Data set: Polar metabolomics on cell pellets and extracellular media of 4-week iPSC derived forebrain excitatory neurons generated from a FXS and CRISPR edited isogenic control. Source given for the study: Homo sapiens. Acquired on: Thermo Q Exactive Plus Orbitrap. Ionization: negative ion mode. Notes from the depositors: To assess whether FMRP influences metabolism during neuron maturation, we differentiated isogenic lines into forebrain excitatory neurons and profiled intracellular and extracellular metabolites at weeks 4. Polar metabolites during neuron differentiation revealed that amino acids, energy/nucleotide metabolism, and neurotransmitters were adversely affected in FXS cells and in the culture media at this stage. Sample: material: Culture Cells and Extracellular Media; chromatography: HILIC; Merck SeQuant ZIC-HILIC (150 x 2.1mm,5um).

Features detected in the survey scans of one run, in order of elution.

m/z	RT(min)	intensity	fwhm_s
257.116	4.79	8.6e4	10
214.109	4.79	8.5e4	10
226.109	4.79	8.0e4	10
222.078	4.79	7.9e4	5
119.048	4.79	7.7e4	9
246.100	4.79	7.6e4	11
139.006	4.79	7.6e4	16
226.073	4.80	1.3e5	11
223.073	4.80	9.2e4	11
214.072	4.82	5.2e5	13
170.091	4.82	5.1e5	14
134.071	4.82	4.3e5	20
154.061	4.82	2.4e5	19
232.925	4.82	2.0e5	31
192.066	4.82	1.8e5	14
227.080	4.82	1.3e5	14
123.044	4.82	1.1e5	168
364.034	4.82	1.1e5	12
72.992	4.82	9.3e4	16
220.084	4.82	9.1e4	7
144.019	4.82	7.9e4	17
123.066	4.82	7.7e4	11
87.044	4.84	5.7e5	16
165.068	4.84	4.5e5	13
538.194	4.84	3.8e5	14
169.097	4.84	3.5e5	62
367.107	4.84	1.6e5	14
135.011	4.84	1.4e5	27
162.056	4.84	1.2e5	19
326.188	4.84	1.1e5	58
336.899	4.84	8.3e4	30
83.013	4.84	7.8e4	43
204.064	4.86	4.7e5	24
164.057	4.86	2.6e5	13
164.138	4.86	2.5e5	13
391.126	4.86	2.4e5	20
208.934	4.86	1.9e5	17
292.141	4.86	1.5e5	15
294.179	4.86	1.4e5	123
468.130	4.86	1.2e5	11
238.128	4.86	1.2e5	21
202.108	4.86	1.1e5	13
407.163	4.86	9.7e4	20
248.054	4.86	9.5e4	4
385.071	4.86	8.5e4	9
136.990	4.86	7.8e4	26
267.066	4.89	3.2e5	14
117.019	4.89	2.2e5	6
239.105	4.89	2.1e5	17
164.004	4.89	1.8e5	9
212.075	4.89	1.2e5	85
269.116	4.89	9.9e4	17
160.070	4.89	9.7e4	4
92.013	4.89	7.8e4	7
126.055	4.91	8.3e4	74
416.015	4.91	8.3e4	21
251.107	4.96	1.3e5	16
194.905	4.96	1.0e5	20
310.029	5.01	1.2e5	12
154.947	5.05	3.7e5	24
91.039	5.05	2.0e5	77
115.075	5.08	5.3e5	49
96.976	5.08	1.5e5	91
258.921	5.08	9.4e4	23
206.046	5.08	8.5e4	22
162.959	5.10	2.1e5	13
94.003	5.10	2.0e5	6
76.003	5.10	1.5e5	6
251.071	5.10	1.2e5	17
173.957	5.10	1.2e5	22
90.026	5.10	1.1e5	20
228.932	5.10	8.6e4	13
174.954	5.10	8.1e4	32
87.044	5.13	5.3e5	14
249.049	5.13	2.0e5	29
317.149	5.15	1.5e5	7
80.010	5.15	9.8e4	30
194.939	5.15	8.8e4	19
304.053	5.17	8.2e4	12
215.064	5.22	2.9e5	9
283.164	5.22	2.3e5	9
235.954	5.22	2.1e5	13
313.931	5.22	1.4e5	10
130.081	5.22	1.2e5	7
170.079	5.22	9.0e4	10
225.089	5.25	2.7e5	10
165.077	5.25	2.2e5	25
164.082	5.25	2.1e5	22
94.003	5.25	1.7e5	11
117.019	5.25	1.6e5	7
115.014	5.25	1.3e5	11
239.105	5.25	1.3e5	10
160.062	5.25	1.3e5	11
242.105	5.25	1.3e5	7
224.094	5.25	1.2e5	7
217.073	5.25	1.1e5	10
232.084	5.25	1.0e5	11
229.084	5.25	1.0e5	10
172.070	5.25	9.4e4	13
218.068	5.25	9.2e4	12
